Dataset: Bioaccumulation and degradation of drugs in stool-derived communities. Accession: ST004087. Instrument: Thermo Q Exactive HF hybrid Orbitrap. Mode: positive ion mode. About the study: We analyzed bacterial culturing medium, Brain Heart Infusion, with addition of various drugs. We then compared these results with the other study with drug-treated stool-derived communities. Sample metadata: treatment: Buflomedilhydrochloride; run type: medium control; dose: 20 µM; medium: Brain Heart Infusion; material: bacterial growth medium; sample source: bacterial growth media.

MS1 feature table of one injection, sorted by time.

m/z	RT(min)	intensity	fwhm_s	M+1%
187.1076	0.84	6.7e5	5	-
153.1022	0.84	6.1e5	6	-
192.0767	0.84	5.8e5	7	-
150.0584	0.84	4.0e5	9	-
195.0657	0.85	2.8e6	7	17
197.1107	0.85	2.2e6	6	-
77.2977	0.85	1.7e6	7	-
480.1539	0.85	8.0e5	4	-
148.0604	0.85	5.3e5	7	-
305.1126	0.85	5.2e5	9	-
285.1439	0.85	4.4e5	6	-
60.0449	0.86	3.5e6	40	-
77.2962	0.86	2.7e6	7	-
192.0688	0.86	1.3e6	5	-
254.1499	0.86	8.0e5	6	-
280.0375	0.86	7.9e5	2	-
255.1702	0.86	7.5e5	5	-
139.0866	0.86	4.9e5	10	-
252.0841	0.86	4.9e5	3	-
239.1025	0.86	4.4e5	6	-
466.1399	0.86	1.2e6	4	-
326.0431	0.86	1.1e6	5	-
200.1262	0.86	1.1e6	6	-
345.2217	0.86	6.9e5	6	-
182.9900	0.86	5.5e5	3	-
70.0656	0.86	3.6e5	17	-
285.0165	0.87	1.5e6	4	-
477.2433	0.87	1.4e6	4	-
509.1807	0.87	1.3e6	4	-
74.5233	0.87	8.7e5	6	-
74.5246	0.87	6.5e5	6	-
125.1074	0.87	6.2e5	7	-
99.0556	0.88	3.4e6	4	-
323.0797	0.88	1.8e6	7	-
252.1493	0.88	1.4e6	6	-
268.1653	0.88	1.4e6	7	-
328.0588	0.88	1.3e6	5	-
245.0957	0.88	1.2e6	2	-
398.0212	0.88	1.1e6	4	-
214.1266	0.88	7.7e5	5	-
266.0903	0.88	7.5e5	6	-
337.1394	0.88	6.6e5	5	-
110.5219	0.88	6.1e5	7	-
223.1804	0.88	5.8e5	7	-
257.1647	0.88	1.4e6	5	-
79.0253	0.88	1.2e6	2	-
152.0706	0.88	1.1e6	7	-
103.1313	0.88	9.4e5	25	-
233.1031	0.88	9.2e5	4	-
209.1284	0.88	6.9e5	6	-
481.1381	0.88	4.9e5	3	-
103.9560	0.88	3.9e5	8	-
455.2614	0.89	1.1e6	4	-
141.1022	0.89	7.9e5	6	-
113.1075	0.89	5.1e5	6	-
170.0812	0.90	2.1e6	6	-
172.0967	0.90	1.4e6	9	-
177.1386	0.90	1.2e6	7	-
539.2389	0.90	6.1e5	4	-
127.0503	0.90	5.8e5	6	-
258.1680	0.90	4.5e5	3	-
179.0451	0.90	3.7e5	4	-
152.1434	0.90	3.3e5	2	-
270.1810	0.90	3.3e5	2	-
261.1268	0.91	4.0e6	10	-
243.1484	0.91	3.5e6	8	-
183.0951	0.91	3.0e6	5	-
470.2612	0.91	1.4e6	5	31
491.2587	0.91	6.6e5	4	-
469.2770	0.91	5.6e5	4	-
537.5350	0.91	4.5e5	4	-
487.2585	0.91	3.6e5	8	-
524.1801	0.91	9.1e5	5	27
105.0701	0.91	8.7e5	7	-
284.1007	0.91	6.4e5	5	-
114.0552	0.92	3.4e6	5	7
379.1062	0.92	7.5e5	5	-
274.1185	0.92	6.7e5	4	-
375.0671	0.92	3.9e5	4	-
485.2600	0.92	3.4e5	3	-
171.0763	0.92	3.3e5	6	-
338.0798	0.93	3.1e6	5	20
131.0816	0.93	2.0e6	5	-
283.1086	0.93	8.8e5	11	-
187.0794	0.93	6.6e5	6	-
153.0634	0.93	6.0e5	3	-
391.1010	0.93	4.1e5	3	-
177.1022	0.93	3.6e5	7	-
64.0163	0.93	3.3e5	14	-
310.1475	0.93	3.2e5	2	-
419.3154	0.93	3.1e5	26	-
209.1180	0.93	3.1e5	5	-
282.1196	0.93	2.2e6	5	11
238.1337	0.93	1.5e6	6	-
215.0697	0.93	1.4e6	3	-
210.1144	0.93	1.3e6	5	-
249.1345	0.93	9.7e5	6	-
245.0919	0.93	7.2e5	4	-
539.1800	0.93	5.0e5	4	-
193.0879	0.93	5.0e5	5	-
214.0740	0.93	4.3e5	4	-
357.0858	0.93	3.9e5	2	-
216.0767	0.93	3.9e5	6	-
333.9306	0.93	3.8e5	3	-
201.9909	0.94	1.2e6	4	-
538.1957	0.94	5.4e5	5	-
84.0448	0.94	4.8e5	9	-
270.0949	0.94	4.8e5	11	-
148.0968	0.94	3.0e5	5	-
199.0871	0.95	7.3e5	9	-
175.1230	0.95	6.3e5	5	-
139.1230	0.95	5.3e5	11	-
266.0515	0.95	4.4e5	7	-
389.1004	0.95	3.6e5	2	-
204.0867	0.95	3.8e6	7	9
226.0686	0.95	2.0e6	6	11
262.1301	0.95	4.9e5	10	-
200.1393	0.96	5.7e5	7	-
516.1638	0.96	4.8e5	2	-
168.0656	0.96	4.6e5	11	-
334.1872	0.96	3.1e5	5	-
315.0637	0.97	9.4e5	5	-
192.0878	0.97	6.5e5	7	-
116.0708	0.97	2.8e6	7	-
285.0168	0.97	1.1e6	4	-
342.0747	0.97	8.1e5	7	-
202.1074	0.97	7.9e5	5	-
265.1177	0.97	5.0e5	12	-
164.0705	0.97	4.8e5	7	-
280.0379	0.97	4.4e5	6	-
493.1480	0.97	3.6e5	3	-
129.0659	0.98	7.6e5	7	-
326.0433	0.98	6.4e5	5	-
258.0738	0.98	5.4e5	4	-
162.0761	0.98	4.9e5	6	-
337.0959	0.98	4.7e5	7	-
383.1013	0.98	3.2e5	7	-
294.1182	0.99	2.9e6	6	12
197.1285	0.99	2.8e6	11	11
182.0812	0.99	2.2e6	6	12
280.1058	0.99	1.9e6	10	-
209.1648	0.99	1.5e6	12	-
85.0400	0.99	1.1e6	6	-
515.1802	0.99	8.8e5	4	-
60.5368	0.99	7.7e5	10	-
483.2426	0.99	6.3e5	4	-
154.1590	0.99	5.0e5	9	-
314.1468	0.99	4.1e5	52	-
235.0866	0.99	3.2e5	4	-
295.1114	0.99	3.0e5	7	-
163.0865	0.99	7.6e5	9	-
158.1176	0.99	5.8e5	17	-
223.1440	0.99	5.7e5	7	-
485.2764	0.99	5.0e5	8	-
483.2930	1.00	7.0e5	6	-
60.5378	1.00	5.5e5	9	-
100.0396	1.00	4.0e5	4	-
265.0005	1.00	3.1e5	2	-
204.1231	1.01	3.3e6	6	12
433.2421	1.01	2.5e6	11	22
169.0794	1.01	2.4e6	6	-
190.1074	1.01	2.1e6	6	10
505.2746	1.01	1.4e6	5	21
249.1234	1.01	9.2e5	9	-
414.0957	1.01	7.3e5	4	-
144.1019	1.01	6.5e5	11	-
287.2077	1.01	5.7e5	4	-
164.0741	1.01	5.6e5	5	-
107.0606	1.01	5.1e5	5	-
449.2163	1.01	4.1e5	13	-
369.1653	1.01	3.7e5	5	-
210.1685	1.01	3.0e5	9	-
86.0968	1.01	3.4e6	4	-
224.1182	1.01	8.8e5	7	-
151.0423	1.01	8.1e5	3	-
133.0318	1.01	5.7e5	4	-
144.1383	1.01	4.0e5	6	-
373.0721	1.01	3.4e5	5	-
316.0146	1.01	3.2e5	2	-
257.1495	1.02	1.9e6	13	18
300.1919	1.02	1.3e6	8	22
265.1911	1.02	8.9e5	6	-
357.2217	1.02	6.2e5	6	-
413.1119	1.02	5.0e5	4	-
345.0380	1.02	4.8e5	4	-
371.0536	1.02	4.6e5	4	-
470.1697	1.02	3.6e5	4	-
256.0096	1.02	3.5e5	6	-
573.1881	1.02	3.4e5	7	-
357.0380	1.03	1.7e6	4	15
154.9902	1.03	1.6e6	7	-
398.0645	1.03	1.6e6	4	17
205.0642	1.03	1.0e6	9	-
144.0655	1.03	7.2e5	7	-
269.1495	1.03	7.1e5	11	-
233.0589	1.03	5.6e5	4	-
173.0921	1.03	5.3e5	6	-
373.2445	1.03	4.4e5	4	-
243.1129	1.03	3.8e5	13	-
314.0901	1.03	3.6e5	7	-
337.1758	1.03	3.3e5	12	-
298.1162	1.03	1.7e6	4	18
259.1076	1.03	1.4e6	6	-
228.1234	1.03	7.1e5	11	-
127.0867	1.03	4.1e5	5	-
213.9797	1.04	2.4e6	5	-
200.0918	1.04	1.2e6	10	-
386.0644	1.04	7.4e5	4	-
291.9936	1.04	6.3e5	4	-
268.1179	1.04	4.8e5	5	-
273.0169	1.04	4.2e5	6	-
161.0920	1.04	3.7e5	3	-
356.2180	1.05	3.7e6	6	-
197.0923	1.05	3.4e6	6	10
129.1023	1.05	2.3e6	5	-
140.0706	1.05	2.2e6	15	-
277.1183	1.05	1.7e6	5	17
352.1843	1.05	1.7e6	10	-
157.0972	1.05	1.1e6	6	-
231.9903	1.05	7.0e5	5	-
378.2008	1.05	5.9e5	7	-
299.1601	1.05	4.8e5	6	-
205.0972	1.05	4.3e5	4	-
680.4799	1.05	3.2e5	29	-
234.1336	1.05	3.1e5	7	-
146.1175	1.05	2.3e6	4	-
231.1338	1.05	1.7e6	7	-
449.2370	1.05	1.7e6	9	22
184.0969	1.05	1.2e6	5	-
236.1005	1.05	9.2e5	7	-
291.1341	1.05	4.5e5	7	-
372.0644	1.05	3.6e5	3	-
390.2024	1.05	3.5e5	10	-
309.1441	1.05	3.2e5	9	-
239.1009	1.05	3.1e5	8	-
250.9671	1.05	3.0e5	4	-
245.1496	1.06	2.2e6	10	-
128.1071	1.06	9.2e5	10	-
289.1757	1.06	8.1e5	11	-
223.1076	1.06	5.7e5	7	-
257.0065	1.06	5.7e5	5	-
165.1023	1.06	5.2e5	24	-
197.0380	1.06	4.7e5	7	-
368.1583	1.06	3.4e5	10	-
139.0502	1.07	1.5e6	4	-
188.0918	1.07	7.3e5	4	-
141.0852	1.07	5.3e5	6	-
465.1069	1.07	3.8e5	2	-
230.1397	1.07	3.5e5	5	-
465.2111	1.07	3.3e5	8	-
353.1877	1.07	3.1e5	10	-
345.1657	1.07	9.3e5	7	-
212.1281	1.07	8.5e5	7	-
217.1182	1.07	7.4e5	7	-
228.0867	1.07	7.3e5	6	-
174.0761	1.07	6.6e5	7	-
240.1344	1.07	5.2e5	8	-
277.0853	1.07	4.6e5	5	-
455.1223	1.07	4.0e5	6	-
522.1644	1.07	3.7e5	3	-
296.1596	1.07	3.1e5	21	-
148.0604	1.07	3.0e5	9	-
283.1290	1.08	5.8e5	6	-
268.0727	1.08	5.3e5	6	-
183.0763	1.08	3.4e5	6	-
440.2144	1.09	1.1e6	6	27
229.0641	1.09	8.5e5	7	-
363.0748	1.09	7.6e5	5	-
362.1922	1.09	3.6e5	8	-
281.0221	1.09	3.6e5	4	-
367.1477	1.09	3.1e5	6	-
322.0484	1.10	3.5e6	4	15
453.1979	1.10	3.2e6	3	22
80.0249	1.10	1.9e6	2	-
507.1175	1.10	1.5e6	3	21
241.1182	1.10	4.8e5	7	-
250.1550	1.10	3.1e5	4	-
249.0845	1.10	1.9e6	2	-
472.1860	1.10	3.9e5	5	-
198.1237	1.11	4.0e6	6	10
81.0174	1.11	3.8e6	5	-
438.1983	1.11	3.4e6	4	21
163.1230	1.11	3.0e6	8	13
229.1332	1.11	2.8e6	15	-
186.1237	1.11	2.3e6	6	-
460.1803	1.11	1.0e6	3	-
274.1761	1.11	7.4e5	9	-
243.1483	1.11	7.1e5	6	-
207.1240	1.11	7.0e5	43	-
158.1288	1.11	6.9e5	6	-
356.0359	1.11	6.5e5	5	-
541.1053	1.11	5.7e5	4	-
473.2605	1.11	4.7e5	8	-
374.2285	1.11	4.1e5	13	-
355.1862	1.11	3.4e5	15	-
574.2900	1.11	3.4e5	5	-
487.1857	1.11	3.1e5	3	-
228.0997	1.11	3.0e5	5	-
338.2073	1.11	3.0e5	15	-
154.0862	1.12	1.7e6	14	-
492.1177	1.12	8.3e5	6	28
185.0709	1.12	5.0e5	6	-
196.0968	1.12	3.1e5	8	-
264.0745	1.12	3.0e5	7	-
247.1110	1.12	3.3e6	10	25
74.0969	1.12	3.2e6	7	7
261.0904	1.12	2.7e6	6	13
152.0706	1.12	1.3e6	9	-
232.0828	1.12	8.4e5	8	-
214.1072	1.12	7.1e5	8	-
136.0427	1.12	5.8e5	6	-
190.0974	1.12	5.0e5	9	-
279.0831	1.12	4.4e5	9	-
167.0815	1.12	4.3e5	20	-
222.0796	1.12	4.2e5	6	-
269.0929	1.12	3.4e5	9	-
142.0862	1.12	3.3e5	9	-
295.1736	1.12	3.1e5	11	-
84.0448	1.13	6.8e5	9	-
648.3270	1.13	4.1e5	8	-
173.1074	1.13	3.3e5	12	-
281.1075	1.13	3.1e5	12	-
253.1182	1.14	1.1e6	10	-
198.0873	1.14	5.7e5	8	-
72.0449	1.14	4.5e5	7	-
128.0707	1.14	3.8e5	20	-
243.0798	1.14	3.6e5	10	-
445.1806	1.14	3.6e5	5	-
209.1285	1.14	3.3e5	9	-
116.1071	1.14	7.3e5	7	-
105.0661	1.14	7.1e5	5	-
258.1336	1.14	6.5e5	17	-
509.1330	1.14	5.1e5	4	-
289.1546	1.14	3.9e5	15	-
176.0917	1.15	1.1e6	4	-
324.0640	1.15	1.1e6	5	-
213.1001	1.15	7.9e5	6	-
526.1052	1.15	7.2e5	5	-
365.0907	1.15	3.3e5	6	-
248.1007	1.16	2.0e6	7	16
193.0584	1.16	1.0e6	4	-
494.1337	1.16	5.0e5	6	-
371.2288	1.16	4.0e5	16	-
250.0589	1.16	3.7e5	6	-
166.0975	1.16	3.2e6	23	11
153.0659	1.16	2.6e6	4	6
100.0760	1.16	2.2e6	41	-
179.1371	1.16	1.2e6	6	-
233.1131	1.16	8.7e5	14	-
181.0794	1.16	8.5e5	9	-
251.1755	1.16	7.1e5	11	-
215.1178	1.17	1.8e6	8	-
100.0396	1.17	1.6e6	6	-
423.1986	1.17	8.2e5	5	21
307.0487	1.17	6.6e5	5	-
303.1482	1.17	5.4e5	3	-
404.1539	1.17	5.0e5	4	-
384.0487	1.17	4.0e5	6	-
553.2976	1.17	3.3e5	5	-
260.1056	1.18	1.6e6	8	-
509.2122	1.18	5.0e5	4	-
247.1002	1.18	4.5e5	5	-
456.1911	1.18	3.8e5	4	-
129.0659	1.18	1.0e6	6	-
312.0276	1.18	7.9e5	6	-
477.1177	1.18	7.0e5	4	-
267.0774	1.19	3.4e6	8	14
247.0913	1.19	2.6e6	8	9
283.0514	1.19	9.1e5	8	-
117.0660	1.19	4.8e5	6	-
290.1531	1.20	1.6e6	8	15
250.1162	1.20	9.5e5	9	-
487.2300	1.20	6.6e5	3	-
61.2732	1.20	6.2e5	8	-
227.0850	1.20	3.5e5	7	-
213.0870	1.20	7.2e5	5	-
61.2742	1.20	4.3e5	8	-
154.0499	1.20	3.1e5	9	-
156.1132	1.21	1.0e6	8	-
95.0607	1.21	3.3e5	12	-
278.1862	1.22	3.6e5	8	-
314.0902	1.23	8.3e5	10	20
222.0873	1.23	7.8e5	7	-
214.1337	1.23	7.2e5	9	-
328.9154	1.23	3.0e5	11	-
293.1131	1.24	2.7e6	6	-
211.1077	1.24	2.0e6	11	-
263.1238	1.24	1.6e6	8	11
294.1700	1.24	1.5e6	12	-
139.1230	1.24	9.9e5	7	-
311.0736	1.24	7.4e5	8	24
295.1110	1.24	6.9e5	9	22
177.1386	1.24	6.2e5	6	-
376.0591	1.24	6.1e5	5	-
231.0798	1.24	5.8e5	8	-
573.2432	1.24	4.9e5	6	40
69.0328	1.24	4.6e5	8	-
321.1922	1.24	4.4e5	7	-
79.0091	1.24	3.8e5	22	-
281.1859	1.24	3.5e5	10	-
